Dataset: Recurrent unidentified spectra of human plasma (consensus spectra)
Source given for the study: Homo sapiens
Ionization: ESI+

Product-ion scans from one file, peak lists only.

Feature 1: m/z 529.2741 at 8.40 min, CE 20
Product m/z, Intensity (%)
166.0612, 2
167.0930, 2
195.0878, 6
211.1191, 3
222.0874, 5
239.1139, 45
240.1180, 4
286.6851, 3
350.1824, 1
351.2061, 5
351.7076, 2
352.1977, 13
353.2009, 2
423.2348, 5
424.2380, 1
495.5921, 4
495.9257, 3
496.2599, 1
511.5909, 1
523.2693, 2
523.6037, 2
529.2733, 100

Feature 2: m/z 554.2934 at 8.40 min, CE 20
Product m/z, Intensity (%)
72.0810, 6
86.0967, 11
101.0710, 2
130.0500, 9
147.0766, 70
148.0799, 3
199.1806, 22
203.1027, 5
209.1396, 2
216.0980, 7
217.0820, 9
227.1755, 19
228.1788, 2
234.1085, 100
235.1119, 6
237.1347, 12
333.1770, 4
352.1615, 2
423.1995, 4
532.3242, 2
554.2933, 76

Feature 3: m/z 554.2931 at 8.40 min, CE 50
Product m/z, Intensity (%)
60.0447, 27
70.0654, 25
72.0811, 36
84.0447, 35
86.0967, 61
102.0552, 8
105.0661, 7
110.0715, 100
130.0501, 60
138.0664, 9
147.0766, 36
164.1184, 21
166.0613, 20
199.1806, 11
207.1241, 16
209.1035, 10
209.1398, 39
217.0821, 11
234.1085, 10
235.1191, 65
237.1350, 8
306.1561, 7

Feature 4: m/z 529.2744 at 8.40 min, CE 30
Product m/z, Intensity (%)
70.0654, 12
86.0967, 5
110.0715, 16
166.0613, 12
167.0929, 20
175.1191, 10
195.0878, 33
211.1191, 13
221.1035, 6
222.0875, 18
223.1554, 5
233.1285, 5
239.1140, 100
240.1177, 10
251.1503, 7
286.6851, 8
350.1822, 5
351.2062, 16
351.7076, 5
352.1977, 29
353.2009, 5
423.2350, 7

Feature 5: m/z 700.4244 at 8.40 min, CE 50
Product m/z, Intensity (%)
82.0651, 2
110.0601, 3
110.0964, 3
126.0913, 3
136.0756, 2
153.1022, 12
154.0862, 100
155.0894, 4
171.1127, 20
172.0968, 25
196.1444, 11
197.1284, 9
214.1551, 3

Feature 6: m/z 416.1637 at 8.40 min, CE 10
Product m/z, Intensity (%)
368.1966, 1
416.1635, 100

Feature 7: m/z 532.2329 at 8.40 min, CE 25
Product m/z, Intensity (%)
74.0602, 52
84.0446, 38
120.0807, 29
129.1024, 35
136.0757, 23
165.0547, 14
175.0713, 51
182.0813, 42
203.0664, 42
203.1179, 13
216.1343, 37
221.1285, 33
231.1128, 24
240.0979, 15
249.1235, 23
268.0930, 23
269.1133, 26
286.1033, 100
380.6790, 17
422.1980, 31
422.6990, 14
484.2396, 39

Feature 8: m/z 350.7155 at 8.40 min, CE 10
Product m/z, Intensity (%)
269.1735, 4
278.1786, 34
279.1808, 1
286.6917, 2
327.1016, 1
332.7049, 2
341.7102, 21
342.2120, 7
342.7132, 1
350.7155, 100

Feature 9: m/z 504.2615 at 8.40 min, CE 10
Product m/z, Intensity (%)
504.2616, 100

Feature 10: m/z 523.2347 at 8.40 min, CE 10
Product m/z, Intensity (%)
178.2309, 1
295.1282, 1
358.1612, 1
391.2840, 2
523.2355, 100

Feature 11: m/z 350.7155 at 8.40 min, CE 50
Product m/z, Intensity (%)
55.0543, 3
82.0652, 4
83.0492, 2
99.0679, 4
101.0598, 3
110.0601, 5
110.0713, 3
110.0965, 5
126.0914, 5
153.1022, 14
154.0862, 100
155.0895, 7
171.1128, 15
172.0968, 13
184.1206, 6
192.0332, 3
196.1444, 17
197.1285, 19
210.0437, 3
214.1551, 4
239.1866, 7
257.1971, 3

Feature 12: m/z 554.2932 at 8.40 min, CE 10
Product m/z, Intensity (%)
147.0765, 4
164.0915, 1
227.1756, 2
234.1086, 6
333.1773, 1
554.2932, 100

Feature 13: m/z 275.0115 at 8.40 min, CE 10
Product m/z, Intensity (%)
189.9948, 3
192.0331, 6
206.9979, 3
208.0055, 12
210.0437, 8
210.9504, 3
231.0215, 100
232.0248, 6
232.9282, 3
233.0218, 20
233.0592, 4
233.9845, 29
234.0202, 4
234.9927, 14
235.0165, 6
251.0330, 3
251.9953, 22
252.8729, 2
253.0015, 2
258.0051, 5
275.0102, 3

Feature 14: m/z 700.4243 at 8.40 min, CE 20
Product m/z, Intensity (%)
172.0966, 2
215.1385, 1
224.0293, 5
342.2021, 15
359.2287, 8
512.3077, 2
529.3339, 2
700.4238, 100

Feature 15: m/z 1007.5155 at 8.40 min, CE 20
Product m/z, Intensity (%)
80.9481, 4
135.0030, 3
267.1088, 3
380.1922, 3
462.2814, 5
490.2771, 31
491.2801, 3
518.2447, 3
591.3244, 3
601.3085, 2
619.3195, 50
620.3215, 7
655.3041, 24
656.3081, 3
704.4080, 4
732.4032, 55
733.4077, 8
768.3878, 6
843.4347, 2
860.4612, 28
861.4639, 6
1007.5142, 100

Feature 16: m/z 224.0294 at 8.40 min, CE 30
Product m/z, Intensity (%)
56.9647, 5
62.9818, 19
81.0698, 6
105.0335, 24
113.9637, 42
131.9740, 6
137.9641, 10
141.9585, 8
149.0233, 7
155.9747, 10
167.9868, 6
176.9805, 15
177.9563, 7
179.0028, 11
180.0396, 16
183.0328, 5
196.0545, 11
200.0498, 11
201.0435, 10
205.9899, 33
206.0392, 7
224.0294, 100

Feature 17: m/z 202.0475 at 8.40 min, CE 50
Product m/z, Intensity (%)
55.9345, 100
56.9649, 86
57.9349, 15
72.9372, 18
84.9598, 47
90.9477, 18
91.0543, 7
95.0491, 5
102.9703, 13
104.0495, 5
120.9807, 5
131.9742, 16
132.9586, 5
132.9695, 18
149.9848, 9
150.0073, 7
150.9813, 8
152.9844, 5
168.0178, 5
170.9950, 14
178.9875, 18
179.9954, 6

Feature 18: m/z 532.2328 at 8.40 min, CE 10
Product m/z, Intensity (%)
182.0796, 3
203.0645, 1
269.1120, 2
286.1018, 1
304.1128, 1
422.1971, 1
431.2025, 1
451.1808, 1
484.2400, 1
514.2215, 4
514.7227, 2
523.2264, 7
523.7281, 3
524.2298, 1
532.2321, 100

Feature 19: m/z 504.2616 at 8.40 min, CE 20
Product m/z, Intensity (%)
86.0967, 3
102.0553, 1
148.0607, 11
240.1346, 1
258.1086, 2
259.0927, 2
276.1192, 3
365.6797, 2
375.2188, 1
408.2243, 5
408.7259, 2
422.2217, 7
422.7232, 3
430.7349, 7
431.2363, 3
486.7435, 2
490.2775, 2
495.2565, 3
495.7488, 12
496.2502, 5
496.7515, 1
504.2616, 100

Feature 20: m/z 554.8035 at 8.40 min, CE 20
Product m/z, Intensity (%)
80.9453, 1
129.0998, 1
368.1915, 1
403.1811, 1
418.8790, 1
463.2659, 1
481.2762, 3
482.2807, 1
502.2800, 1
545.7977, 1
554.8031, 100

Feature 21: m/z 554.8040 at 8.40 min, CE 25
Product m/z, Intensity (%)
80.9453, 2
129.1001, 7
177.0849, 1
200.1375, 2
226.1529, 1
227.1011, 2
298.1382, 1
368.1921, 4
403.1814, 9
404.1850, 1
453.2818, 3
463.2658, 4
466.7626, 3
481.2763, 15
482.2797, 4
488.2840, 2
502.2820, 5
502.7831, 2
523.2877, 2
545.7975, 3
546.2989, 2
554.8032, 100

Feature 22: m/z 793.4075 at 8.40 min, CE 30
Product m/z, Intensity (%)
70.0655, 5
80.9482, 4
110.0716, 4
167.0930, 9
175.1193, 16
184.0735, 6
195.0880, 17
211.1192, 7
222.0876, 10
239.1141, 100
240.1182, 10
251.1508, 5
303.1778, 5
334.1872, 5
350.1826, 20
352.1979, 66
353.2015, 12
423.2349, 30
424.2393, 6
572.3619, 5
701.4052, 8
793.4085, 16

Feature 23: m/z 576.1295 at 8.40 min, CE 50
Product m/z, Intensity (%)
56.9647, 7
57.0697, 5
67.0542, 11
69.0697, 5
79.0541, 3
81.0699, 12
82.0649, 3
93.0697, 4
95.0855, 11
109.1009, 4
154.0861, 34
155.0897, 3
172.0967, 6
174.0226, 3
192.0331, 85
197.1283, 6
210.0436, 100
211.0471, 5
218.0124, 4
228.0542, 11
236.0229, 39
254.0335, 23

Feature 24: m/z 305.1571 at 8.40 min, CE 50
Product m/z, Intensity (%)
55.0541, 2
56.9648, 10
67.0541, 3
79.0541, 2
82.0650, 2
84.9597, 13
85.0283, 2
91.0541, 2
93.0696, 3
95.0853, 2
98.9753, 12
102.9701, 2
105.0696, 2
116.9858, 12
121.0281, 4
134.9963, 7
158.0119, 2
162.9909, 2
168.1017, 4
177.0066, 3
182.8385, 2
305.1568, 100

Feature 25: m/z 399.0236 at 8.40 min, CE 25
Product m/z, Intensity (%)
71.0855, 6
86.0962, 4
162.9911, 10
183.0025, 15
184.0731, 22
186.9912, 5
194.9964, 12
213.0070, 44
231.0174, 8
232.9968, 8
237.0069, 79
241.0016, 8
251.0074, 5
255.0174, 100
256.0209, 7
265.0018, 44
273.0280, 6
283.0124, 44
292.9966, 22
311.0068, 24
335.1163, 10
353.1273, 17

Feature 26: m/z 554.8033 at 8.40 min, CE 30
Product m/z, Intensity (%)
70.0628, 17
84.0785, 12
86.0940, 9
106.0475, 8
129.1001, 77
177.0851, 9
200.1376, 16
226.1533, 20
227.1010, 27
298.1382, 13
368.1920, 28
403.1815, 64
404.1849, 10
453.2815, 23
463.2654, 25
466.7636, 9
481.2762, 82
482.2786, 14
488.2850, 11
502.2813, 9
523.2871, 12
554.8034, 100

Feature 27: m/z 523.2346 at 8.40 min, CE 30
Product m/z, Intensity (%)
86.0966, 8
101.0710, 8
102.0553, 5
104.1073, 23
129.1025, 7
184.0736, 36
229.1187, 9
240.1345, 7
277.1186, 11
435.7110, 8
436.2092, 6
449.7084, 18
450.2004, 19
450.7018, 11
458.7136, 57
459.2151, 23
500.2332, 6
504.5052, 10
514.2298, 18
514.7261, 16
515.2273, 8
523.2350, 100

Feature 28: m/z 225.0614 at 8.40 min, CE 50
Product m/z, Intensity (%)
55.0543, 9
56.9423, 7
56.9649, 39
61.0108, 86
61.0398, 5
67.0543, 45
71.0493, 100
72.9372, 11
84.9598, 52
86.0965, 4
90.9478, 11
95.0492, 12
102.9703, 15
108.9583, 5
113.9637, 11
116.9719, 16
117.9798, 7
120.9809, 9
131.9742, 10
132.9588, 8
134.0125, 4
134.0965, 8

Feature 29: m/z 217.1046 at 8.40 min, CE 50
Product m/z, Intensity (%)
55.0542, 6
55.9344, 15
56.9648, 100
57.9348, 11
67.0541, 4
72.9370, 4
79.0542, 5
83.0490, 4
84.9596, 5
90.9477, 7
91.0543, 19
95.0490, 4
105.0333, 4
105.0699, 7
114.9715, 8
118.0650, 4
119.0854, 5
170.9950, 19
180.0331, 7
181.0172, 4
194.9432, 10
212.0767, 4

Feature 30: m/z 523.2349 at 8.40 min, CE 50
Product m/z, Intensity (%)
70.0654, 9
72.0811, 10
81.0701, 9
84.0447, 72
84.0811, 30
86.0968, 100
95.0857, 11
101.0712, 19
102.0553, 31
104.1073, 25
110.0716, 63
129.1025, 59
130.0501, 18
166.0614, 8
184.0736, 41
222.1241, 9
234.1241, 21
240.1345, 10
295.1081, 30
296.0924, 12
313.1182, 23
365.1502, 9

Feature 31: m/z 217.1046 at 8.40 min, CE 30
Product m/z, Intensity (%)
56.9648, 12
91.0542, 1
96.9608, 2
114.9716, 4
118.0651, 2
133.1011, 1
152.9844, 6
162.0226, 3
165.0224, 2
170.9950, 6
174.0226, 1
176.0007, 2
176.9718, 2
180.0330, 2
181.0172, 2
192.0332, 15
194.0112, 1
194.0663, 4
194.9434, 1
210.0439, 13
212.0770, 1
217.1047, 100

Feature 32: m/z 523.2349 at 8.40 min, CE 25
Product m/z, Intensity (%)
86.0966, 1
104.1072, 5
149.0236, 1
184.0735, 6
244.1292, 2
265.2720, 1
293.1136, 1
310.1400, 1
341.2183, 1
357.2138, 1
435.7119, 1
449.7080, 4
450.2045, 3
458.7133, 16
459.2150, 7
459.7165, 2
500.2325, 1
504.5050, 2
514.2293, 8
514.7252, 7
515.2257, 2
523.2346, 100

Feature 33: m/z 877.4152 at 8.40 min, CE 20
Product m/z, Intensity (%)
80.9478, 7
110.0709, 3
135.0026, 4
186.0758, 3
186.1234, 3
204.0863, 4
272.1713, 5
274.0923, 5
333.1667, 4
351.1771, 16
352.1818, 2
359.2038, 6
438.2088, 7
506.2708, 2
593.3037, 2
608.3151, 5
723.3420, 5
770.8613, 6
771.3624, 3
868.4101, 3
868.9067, 5
877.4158, 100

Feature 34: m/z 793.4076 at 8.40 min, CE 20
Product m/z, Intensity (%)
80.9481, 2
135.0029, 1
175.1193, 1
178.2303, 1
184.0735, 1
239.1144, 1
352.1973, 1
423.2356, 3
701.4013, 1
793.4072, 100

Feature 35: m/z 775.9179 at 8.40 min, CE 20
Product m/z, Intensity (%)
80.9481, 2
135.0030, 2
178.2315, 1
184.0734, 3
398.2036, 6
511.2878, 1
645.8483, 2
646.3503, 2
710.3692, 2
710.8699, 2
766.9118, 4
767.4077, 1
767.4138, 1
775.9173, 100

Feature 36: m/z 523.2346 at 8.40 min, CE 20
Product m/z, Intensity (%)
104.1072, 3
184.0736, 4
229.1180, 2
244.1289, 1
277.1177, 4
295.1292, 4
310.1402, 1
341.2178, 1
357.2134, 1
358.1601, 3
458.7137, 4
459.2148, 1
504.5035, 1
514.2304, 2
514.7245, 2
523.2350, 100

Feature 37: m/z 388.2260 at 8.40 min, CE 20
Product m/z, Intensity (%)
105.0335, 4
154.0863, 21
172.0969, 100
173.1002, 8
234.1470, 5
236.0229, 4
243.1518, 20
306.6835, 20
307.1855, 5
315.1976, 5
315.6888, 46
316.1903, 10
347.9701, 41
364.9512, 3
365.9808, 31
369.3512, 3
370.2177, 3
378.7287, 4
379.2224, 7
379.7215, 3
383.9924, 3
388.2282, 15

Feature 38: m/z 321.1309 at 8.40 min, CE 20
Product m/z, Intensity (%)
277.0960, 2
303.2330, 2
321.1309, 100

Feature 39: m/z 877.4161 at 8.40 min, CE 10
Product m/z, Intensity (%)
178.2297, 1
877.4153, 100

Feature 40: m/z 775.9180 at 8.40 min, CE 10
Product m/z, Intensity (%)
148.3656, 1
148.3873, 1
775.9171, 100

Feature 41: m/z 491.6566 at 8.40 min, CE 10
Product m/z, Intensity (%)
490.8530, 1
491.2042, 1
491.6563, 100

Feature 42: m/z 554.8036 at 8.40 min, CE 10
Product m/z, Intensity (%)
554.2980, 1
554.8031, 100
555.0728, 1

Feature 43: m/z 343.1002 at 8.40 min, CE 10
Product m/z, Intensity (%)
82.9447, 2
97.0281, 1
116.0704, 2
149.0593, 1
167.0678, 22
185.0808, 16
282.9046, 3
296.8976, 1
297.0650, 1
297.9211, 2
301.1408, 30
302.1442, 6
302.8886, 2
302.9697, 2
314.9085, 7
320.8299, 2
320.9002, 1
320.9799, 12
327.2006, 6
338.8403, 1
338.9902, 7
343.0994, 100

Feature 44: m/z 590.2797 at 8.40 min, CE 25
Product m/z, Intensity (%)
72.0797, 25
74.0590, 22
84.0433, 9
84.0797, 7
102.0539, 21
120.0798, 100
121.0831, 7
129.1013, 13
173.1276, 21
201.1225, 13
204.1334, 24
231.0968, 11
241.0812, 12
333.1763, 8
344.1864, 8
353.1919, 7
404.2135, 16
421.6796, 8
505.2615, 44
506.2645, 9
578.2722, 10
578.6067, 10

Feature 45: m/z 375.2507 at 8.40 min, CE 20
Product m/z, Intensity (%)
72.0796, 1
80.9468, 2
82.9436, 1
90.9754, 1
232.9274, 1
245.9239, 2
263.9351, 1
264.8724, 1
282.8830, 1
284.8900, 1
292.9262, 1
310.8983, 1
333.8517, 2
334.1586, 3
335.1663, 3
335.1891, 1
351.8250, 1
353.1992, 1
375.2504, 100

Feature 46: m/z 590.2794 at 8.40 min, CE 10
Product m/z, Intensity (%)
120.0795, 2
204.1332, 1
302.6678, 1
353.1918, 5
353.6932, 1
404.2130, 2
421.6794, 1
426.7262, 1
450.1902, 1
505.2618, 3
523.7251, 1
532.7299, 1
578.2720, 3
578.6066, 4
578.9408, 2
584.2758, 18
584.6101, 16
584.9446, 6
585.2787, 1
590.2793, 100

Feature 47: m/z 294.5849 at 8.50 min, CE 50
Product m/z, Intensity (%)
56.0491, 10
68.0491, 41
69.0331, 7
69.0569, 8
70.0647, 56
84.9593, 9
85.0757, 10
86.0597, 100
113.0706, 27
114.0546, 83
121.0281, 64
131.0812, 83
176.0704, 14
185.0006, 12
191.9741, 15
194.9739, 7
209.9848, 18
222.0760, 9
233.9847, 21
248.0004, 61
250.0161, 8
266.0108, 7

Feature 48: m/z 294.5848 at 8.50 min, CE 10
Product m/z, Intensity (%)
70.0647, 3
113.0705, 3
131.0811, 19
202.1185, 15
204.0653, 2
221.0682, 3
222.0759, 28
223.0794, 2
236.0635, 3
244.0711, 3
245.0687, 100
246.0710, 2
252.9732, 2
264.0769, 3
271.8468, 4
277.0491, 4
277.2159, 2
286.0705, 10

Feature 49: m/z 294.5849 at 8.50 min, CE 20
Product m/z, Intensity (%)
68.0491, 6
70.0647, 9
73.0280, 4
85.0756, 3
86.0597, 8
113.0706, 12
114.0546, 12
121.0280, 8
131.0812, 100
132.0844, 4
167.0812, 3
176.0704, 5
202.1185, 46
203.1221, 3
204.0653, 4
222.0760, 41
223.0795, 4
236.0636, 7
245.0688, 57
248.0011, 3
271.8467, 4
276.0190, 6

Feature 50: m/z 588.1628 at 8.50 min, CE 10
Product m/z, Intensity (%)
588.1623, 100

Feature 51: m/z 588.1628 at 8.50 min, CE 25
Product m/z, Intensity (%)
238.0266, 4
255.0293, 4
265.0500, 10
273.0402, 4
293.0450, 8
311.0558, 6
332.0561, 10
333.0630, 13
341.0450, 7
342.0523, 6
343.0604, 7
350.0664, 27
351.0742, 49
352.0770, 4
359.0556, 14
361.0711, 4
367.0930, 43
368.0767, 9
368.1001, 9
387.0505, 4
527.1457, 9
588.1624, 100

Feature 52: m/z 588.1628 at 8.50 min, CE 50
Product m/z, Intensity (%)
68.0484, 22
70.0641, 37
154.0858, 22
170.9844, 17
170.9968, 22
184.9999, 66
186.0079, 35
187.0157, 20
197.0000, 64
199.0157, 30
209.9953, 30
233.9842, 16
237.9903, 40
238.0266, 100
239.0107, 28
241.0262, 19
247.9996, 65
250.0151, 22
256.0373, 26
291.0533, 49
316.0365, 21
342.0528, 16

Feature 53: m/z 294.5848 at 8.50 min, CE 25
Product m/z, Intensity (%)
56.0490, 3
68.0490, 9
69.0569, 4
70.0647, 11
73.0280, 4
85.0756, 3
86.0596, 12
113.0706, 14
114.0546, 22
121.0280, 12
131.0811, 100
132.0843, 4
173.0918, 3
176.0704, 6
202.1184, 35
204.0654, 3
222.0759, 30
236.0636, 3
245.0687, 11
248.0003, 6
272.9954, 4
276.0189, 8

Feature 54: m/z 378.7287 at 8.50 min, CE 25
Product m/z, Intensity (%)
153.1020, 3
154.0862, 25
171.1127, 25
172.0968, 29
184.1205, 2
197.1284, 4
221.1389, 4
230.1442, 4
243.1617, 6
269.1733, 4
297.1864, 17
297.6884, 3
306.1917, 100
306.6931, 23
314.7051, 3
315.1966, 18
315.6982, 4
342.2022, 4
369.7233, 8
370.2250, 3
378.7287, 6

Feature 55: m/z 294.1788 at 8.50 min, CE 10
Product m/z, Intensity (%)
252.9728, 1
294.1787, 100

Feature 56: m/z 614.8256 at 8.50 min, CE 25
Product m/z, Intensity (%)
86.0940, 15
101.0685, 10
120.0783, 11
133.0585, 25
172.0696, 14
242.1479, 12
246.1430, 32
319.1384, 15
371.6842, 8
374.2022, 11
428.2259, 12
436.7397, 11
483.7429, 16
492.2554, 93
492.7569, 44
534.8003, 13
540.2855, 11
548.7981, 46
549.2991, 26
606.3118, 38
606.8132, 20
614.8249, 100

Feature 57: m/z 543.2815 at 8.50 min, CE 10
Product m/z, Intensity (%)
543.2810, 100
543.6153, 81

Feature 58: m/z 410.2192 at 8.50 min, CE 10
Product m/z, Intensity (%)
86.0953, 7
87.0541, 5
88.0382, 5
133.0599, 68
134.0626, 2
229.1172, 4
246.1439, 5
368.9776, 2
369.1955, 6
387.2063, 7
398.8680, 5
399.2028, 3
404.2153, 7
404.8779, 27
405.2115, 10
410.2188, 100

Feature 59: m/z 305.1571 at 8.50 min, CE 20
Product m/z, Intensity (%)
305.1570, 100

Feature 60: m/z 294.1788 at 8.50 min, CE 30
Product m/z, Intensity (%)
84.9597, 1
90.9767, 1
95.0853, 1
107.0492, 1
136.0082, 1
226.8935, 1
294.1787, 100
